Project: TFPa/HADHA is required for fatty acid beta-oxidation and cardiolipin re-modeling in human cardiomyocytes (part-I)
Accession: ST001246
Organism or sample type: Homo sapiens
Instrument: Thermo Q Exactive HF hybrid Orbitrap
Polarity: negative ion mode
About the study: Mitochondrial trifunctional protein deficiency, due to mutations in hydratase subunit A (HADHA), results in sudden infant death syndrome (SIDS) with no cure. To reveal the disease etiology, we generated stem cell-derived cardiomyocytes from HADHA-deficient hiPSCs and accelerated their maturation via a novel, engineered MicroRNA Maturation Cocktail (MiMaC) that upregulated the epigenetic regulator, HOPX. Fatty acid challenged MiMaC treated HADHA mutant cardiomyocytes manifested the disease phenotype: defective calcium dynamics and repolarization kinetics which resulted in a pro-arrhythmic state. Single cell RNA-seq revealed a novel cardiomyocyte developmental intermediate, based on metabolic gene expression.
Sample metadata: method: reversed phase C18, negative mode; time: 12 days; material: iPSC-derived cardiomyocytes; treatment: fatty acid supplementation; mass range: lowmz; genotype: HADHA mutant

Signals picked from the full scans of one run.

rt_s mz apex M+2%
696 266.9631 1.5e5 -
696 215.0919 1.5e5 -
697 358.9949 3.6e5 -
697 363.2577 2.7e5 -
697 143.0201 2.1e5 -
697 352.2129 1.8e5 -
697 426.9824 1.7e5 -
697 331.1764 1.4e5 -
697 166.0321 6.4e5 -
697 330.9637 3.1e5 -
697 333.1556 3.0e5 -
697 379.1977 2.9e5 -
697 212.9255 2.7e5 -
697 211.2287 2.6e5 -
697 351.2520 2.6e5 -
697 337.2364 2.6e5 -
697 341.1280 2.4e5 -
697 365.2674 2.4e5 -
697 437.2394 2.2e5 -
697 453.2347 2.2e5 -
697 363.2027 2.2e5 -
697 337.3116 2.0e5 -
697 321.1555 1.9e5 -
697 395.1922 1.8e5 -
697 469.2656 1.8e5 -
697 407.1923 1.8e5 -
697 449.2394 1.7e5 -
697 143.0703 1.6e5 -
697 129.0546 1.6e5 -
697 375.2027 1.5e5 -
697 345.1558 1.5e5 -
697 187.0969 1.5e5 -
697 558.3299 1.3e5 -
697 435.2238 1.3e5 -
698 262.9763 6.2e5 -
698 119.9458 5.5e5 -
698 209.0041 4.4e5 -
698 129.9746 4.3e5 -
698 194.9880 3.7e5 -
698 212.0934 2.0e5 -
698 248.9605 1.8e5 -
698 212.9282 1.6e5 -
698 705.5542 1.6e5 -
698 104.9526 1.5e5 -
698 508.3763 1.5e5 -
698 252.9473 1.4e5 -
698 121.0396 1.7e5 -
699 114.9351 2.0e5 -
700 159.9747 1.3e6 -
700 101.9325 1.1e6 -
700 144.0268 1.4e5 -
700 107.0239 1.3e5 -
700 119.9458 5.9e5 -
700 305.0231 1.4e5 -
701 212.0216 4.5e5 -
702 223.0199 4.4e5 -
703 101.9325 1.1e6 -
703 116.9273 9.9e5 -
703 112.9844 1.4e6 -
703 493.3602 1.9e5 -
703 143.0703 1.8e5 -
703 160.9785 1.6e5 -
704 212.9248 1.8e5 -
704 211.2295 1.6e5 -
704 212.1295 8.0e5 -
704 212.0218 3.8e5 -
704 212.9276 1.7e5 -
705 141.0522 3.6e5 -
705 132.0555 1.9e5 -
705 508.3770 1.3e5 -
706 114.9351 1.9e5 -
706 256.0830 1.5e5 -
708 211.2273 1.9e5 -
709 116.9273 1.0e6 -
709 212.1341 6.2e5 -
709 134.0461 3.2e5 -
709 226.9628 1.9e5 -
709 891.6803 1.5e5 -
709 323.2206 1.4e5 -
709 327.1811 1.3e5 -
711 212.9261 2.0e5 -
711 119.9458 5.7e5 -
711 212.1281 5.7e5 -
711 212.0967 1.6e5 -
712 820.6436 2.2e5 -
713 212.0202 6.3e5 -
713 118.9684 2.2e5 -
713 777.5934 1.9e5 -
713 403.3068 1.8e5 -
713 141.0522 3.2e5 -
713 158.9382 2.9e5 -
713 805.6253 1.6e5 -
713 137.0345 1.3e5 -
714 578.4173 1.6e5 -
715 129.9746 2.7e5 -
715 159.0104 1.4e5 -
715 212.0934 2.3e5 -
715 208.3509 1.5e5 -
715 215.8982 1.5e5 -
717 116.9273 1.1e6 -
717 705.5538 2.8e5 -
717 871.9233 1.3e5 -
717 941.7868 1.5e5 -
717 212.0558 1.8e5 -
717 135.0347 1.7e5 -
718 933.7272 2.0e5 -
718 892.6829 1.6e5 -
718 1013.8254 1.5e5 -
718 140.9852 1.4e5 -
718 223.9845 1.4e5 -
718 391.1491 1.4e5 -
719 160.9785 2.1e5 -
719 208.3531 1.5e5 -
719 116.9273 1.2e6 -
720 391.3188 2.2e5 -
720 132.0556 2.0e5 -
720 361.1871 1.4e5 -
720 403.3069 2.1e5 -
720 481.3310 1.9e5 -
720 351.2519 1.6e5 -
720 255.0726 1.5e5 -
720 620.4645 1.5e5 -
720 391.3120 1.4e5 -
721 212.0147 4.7e5 -
721 819.6406 3.6e5 -
721 391.2588 2.1e5 -
721 891.6804 2.1e5 -
721 220.0198 2.1e5 -
721 212.9267 1.7e5 -
721 615.5403 1.6e5 -
721 217.0283 1.3e5 -
721 403.1975 1.3e5 -
721 211.2273 1.6e5 -
722 934.7306 1.7e5 -
722 1101.8773 1.6e5 -
723 212.1279 5.7e5 -
724 212.0525 1.7e5 -
724 208.3518 1.4e5 -
724 1001.8087 2.3e5 -
724 885.9395 1.3e5 -
725 212.1340 4.9e5 -
726 370.2440 2.8e5 -
726 1074.8492 2.6e5 -
726 1073.8466 2.2e5 -
726 115.0752 2.0e5 -
726 1002.8105 1.8e5 -
727 913.9700 1.5e5 -
727 211.2279 1.8e5 -
727 204.9399 1.5e5 -
728 465.3254 2.6e5 -
728 116.9273 1.4e6 -
728 394.2632 6.3e5 -
728 1055.8732 2.8e5 43
728 240.9784 2.0e5 -
728 389.2912 1.9e5 -
728 215.8992 1.4e5 -
729 1115.8938 6.1e5 44
729 394.2881 2.7e5 -
729 365.2674 2.5e5 -
729 927.9861 1.5e5 -
730 956.0165 1.3e5 -
731 134.0461 7.2e5 -
731 140.9850 1.3e5 -
731 373.1868 1.7e5 -
731 315.1452 1.6e5 -
732 337.2362 2.4e5 -
732 619.4622 2.0e5 -
732 162.8415 1.5e5 -
732 119.9458 7.7e5 -
732 269.2123 2.4e5 -
732 970.0327 2.1e5 -
732 159.0104 1.5e5 -
733 244.9529 1.5e5 -
733 435.2236 1.4e5 -
733 211.2290 1.7e5 -
735 998.0646 1.4e5 -
735 212.1342 4.4e5 -
735 1012.0810 1.3e5 -
735 301.1656 1.3e5 -
736 212.0171 6.9e5 -
737 333.1555 3.6e5 -
737 373.1869 1.8e5 -
738 118.9683 1.3e5 -
738 212.1310 7.0e5 -
738 215.8973 1.4e5 -
738 1040.1108 1.3e5 -
739 1054.1274 1.7e5 -
739 395.1922 1.6e5 -
739 345.1556 1.6e5 -
739 199.0970 1.3e5 -
739 297.2799 1.9e5 -
739 331.1764 1.7e5 -
739 273.1346 2.9e5 -
739 305.1607 2.7e5 -
739 211.2293 1.5e5 -
739 560.2488 1.4e5 -
740 241.1079 3.3e5 -
740 311.2956 2.6e5 -
740 130.9910 2.6e5 -
740 379.1976 2.5e5 -
740 257.1394 1.7e5 -
740 291.1450 1.7e5 -
740 157.9697 1.6e5 -
740 100.9511 1.6e5 -
740 139.0753 1.4e5 -
740 329.1612 1.3e5 -
740 239.0956 8.6e5 -
740 119.9458 8.5e5 -
740 223.9844 4.4e5 -
740 294.1794 3.7e5 -
740 297.2436 3.3e5 -
740 339.2328 3.2e5 -
740 121.9428 3.1e5 -
740 1061.9425 3.1e5 52
740 473.2827 3.0e5 -
740 185.0812 2.7e5 -
740 129.0546 2.5e5 -
740 115.0388 2.1e5 -
740 303.1450 2.0e5 -
740 319.1399 1.9e5 -
740 1096.1738 1.8e5 -
740 159.0114 1.7e5 -
740 143.1066 1.7e5 -
740 339.3269 1.6e5 -
740 405.2130 1.6e5 -
740 261.1343 1.4e5 -
740 301.1293 1.3e5 -
740 387.2027 1.3e5 -
741 155.0704 5.1e5 -
741 171.1018 2.6e5 -
741 100.9247 1.9e5 -
741 225.1128 1.7e5 -
741 453.2343 1.6e5 -
741 213.1855 1.5e5 -
741 211.0971 1.5e5 -
741 403.1977 1.4e5 -
744 134.8935 1.1e6 -
744 119.9458 7.9e5 -
744 265.1481 2.5e5 -
744 321.1555 2.3e5 -
744 269.2487 4.5e5 -
744 407.1919 1.9e5 -
744 367.3582 1.7e5 -
744 289.1293 1.7e5 -
744 419.2289 1.6e5 -
744 375.2025 1.6e5 -
744 417.2129 1.6e5 -
744 228.2048 1.5e5 -
744 255.0873 1.4e5 -
745 575.1375 1.5e5 -
745 201.0764 1.4e5 -
745 212.0156 5.5e5 -
745 312.1721 1.6e5 -
745 258.2518 3.7e5 -
745 481.3312 1.9e5 -
745 158.9666 1.7e5 -
745 225.1129 1.6e5 -
746 227.2014 7.8e5 -
746 113.0596 4.4e5 -
746 317.1606 2.9e5 -
746 352.2129 2.5e5 -
746 245.1030 2.2e5 -
746 187.0968 1.7e5 -
746 229.1078 1.5e5 -
746 375.1660 1.4e5 -
746 211.2296 1.4e5 -
747 311.1688 8.9e5 -
747 290.9689 5.2e5 -
747 339.2000 4.4e5 21
747 409.2912 3.4e5 -
747 259.1187 2.8e5 -
747 199.1699 2.8e5 -
747 391.1977 2.4e5 -
747 123.0109 2.1e5 -
747 435.2236 1.9e5 -
747 421.2081 1.8e5 -
747 212.0933 1.8e5 -
747 619.4623 1.6e5 -
747 169.0861 1.5e5 -
747 381.3739 1.5e5 -
747 299.1500 1.5e5 -
747 335.1714 1.5e5 -
747 185.1175 1.4e5 -
747 389.1821 1.4e5 -
747 325.1843 9.1e5 -
747 241.2170 4.7e5 -
747 435.3416 2.9e5 -
747 227.0922 2.7e5 -
747 213.9633 1.8e5 -
747 213.1491 1.8e5 -
747 253.2172 1.7e5 -
747 173.0811 1.4e5 -
747 287.1502 1.3e5 -
748 212.0591 3.0e5 -
749 197.0480 3.2e5 -
749 226.0903 3.2e5 -
749 123.0110 1.9e5 -
749 285.2708 1.9e5 -
749 274.1814 1.6e5 -
749 157.0861 1.6e5 -
749 473.2179 1.4e5 -
750 215.0918 2.4e5 -
750 297.2799 2.1e5 -
750 361.1871 1.9e5 -
750 363.2026 1.7e5 -
750 347.1712 2.2e5 -
750 217.1076 1.8e5 -
751 212.0183 6.1e5 -
751 265.9470 3.1e5 -
751 319.1400 1.6e5 -
751 119.9458 7.5e5 -
751 171.1382 7.5e5 -
751 297.1530 2.1e5 -
752 115.0752 2.4e5 -
753 282.2520 3.1e5 -
753 217.0282 2.6e5 -
753 211.2265 1.6e5 -
753 137.0597 1.5e5 -
753 212.9255 1.4e5 -
754 102.9307 1.5e6 -
754 161.9126 3.9e5 -
754 202.0296 2.5e5 -
754 290.0362 2.2e5 -
754 212.0552 1.8e5 -
754 359.1713 1.6e5 -
754 301.1657 1.6e5 -
754 201.1128 1.5e5 -
754 212.0591 2.9e5 -
754 290.0286 2.1e5 -
754 245.9836 2.1e5 -
754 303.2330 1.6e5 -
754 140.9638 1.4e5 -
754 118.9230 1.3e5 -
755 134.8941 9.6e5 -
755 138.0186 1.4e5 -
756 151.0390 3.3e5 -
756 116.9197 1.3e6 -
756 263.9499 8.4e5 -
756 387.9562 6.2e5 -
756 201.8585 5.2e5 -
756 150.0009 4.9e5 -
756 259.9007 4.9e5 -
756 286.0363 4.3e5 -
756 257.9473 3.6e5 -
756 285.9999 2.9e5 -
756 243.1237 2.4e5 -
756 201.9933 2.3e5 -
756 135.8937 2.2e5 -
756 291.1451 2.0e5 -
756 329.1758 1.9e5 -
756 153.8676 1.7e5 -
756 202.8569 1.5e5 -
756 231.0870 1.4e5 -
756 299.2591 1.3e5 -
756 286.1117 9.8e5 -
756 201.9570 3.2e5 -
756 198.8637 2.4e5 -
756 121.9429 2.3e5 -
756 256.9064 2.3e5 -
756 146.9859 2.2e5 -
756 143.1067 2.1e5 -
756 204.9400 1.6e5 -
756 311.1351 1.4e5 -
756 175.0604 1.4e5 -
756 132.8990 1.4e5 -
756 150.8886 1.3e5 -
757 212.0933 2.0e5 -
757 141.0521 1.9e5 -
757 450.0898 1.6e5 -
757 461.2395 1.6e5 -
757 246.0201 1.4e5 -
758 158.9684 3.2e5 -
758 143.0703 2.1e5 -
759 158.9812 3.3e5 -
759 274.0152 2.2e5 -
759 212.9270 1.5e5 -
759 102.9307 1.4e6 -
759 159.0106 4.3e5 -
759 100.9506 3.5e5 -
759 100.9363 2.9e5 -
759 241.9583 1.7e5 -
759 217.9338 1.5e5 -
760 273.9788 9.0e5 -
760 117.9179 3.8e5 -
760 218.9308 3.5e5 -
760 159.0653 3.1e5 -
760 121.0283 3.0e5 -
760 145.0496 2.7e5 -
760 244.9530 2.5e5 -
760 113.9250 2.4e5 -
760 114.9329 2.2e5 -
760 228.9807 2.1e5 -
760 174.9696 2.0e5 -
760 388.9571 1.9e5 -
760 199.8505 1.7e5 -
760 254.9579 1.5e5 -
760 173.0812 1.5e5 -
760 157.9835 1.4e5 -
760 338.9459 1.4e5 -
760 134.0461 1.3e6 -
